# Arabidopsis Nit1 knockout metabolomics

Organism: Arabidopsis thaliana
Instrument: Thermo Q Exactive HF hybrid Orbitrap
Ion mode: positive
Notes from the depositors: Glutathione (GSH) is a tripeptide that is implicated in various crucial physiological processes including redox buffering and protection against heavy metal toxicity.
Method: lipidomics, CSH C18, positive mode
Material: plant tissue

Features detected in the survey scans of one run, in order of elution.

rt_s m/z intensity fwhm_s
449 1046.773 1.5e6 4
449 217.089 1.0e6 63
450 810.678 5.6e5 5
451 1051.728 2.5e6 4
451 763.676 1.1e6 6
451 830.667 1.1e6 3
451 666.605 1.0e6 4
451 798.713 9.0e5 7
451 1007.719 8.2e5 3
451 678.583 7.2e5 4
451 1002.762 5.7e5 4
451 671.559 7.2e5 4
452 150.027 3.1e6 81
452 692.657 1.9e6 4
452 647.460 1.6e6 3
452 595.473 6.3e5 3
453 688.623 4.3e6 5
453 680.599 4.1e6 4
453 646.593 1.9e6 4
453 739.638 1.2e6 4
453 714.639 1.1e6 3
453 734.682 8.3e5 3
453 654.640 7.9e5 3
453 699.646 7.2e5 3
453 685.555 6.8e5 4
454 214.102 1.2e6 11
454 131.163 1.6e6 1
454 856.726 8.0e5 3
454 690.629 4.9e5 5
455 878.707 9.1e5 5
455 744.594 8.9e5 4
455 805.684 1.4e6 4
456 747.682 2.1e6 4
456 684.651 1.8e6 4
456 1059.749 8.8e5 4
456 765.692 6.8e5 5
456 785.586 6.5e5 4
456 707.638 5.2e5 4
456 214.106 6.1e5 13
456 325.221 5.2e5 10
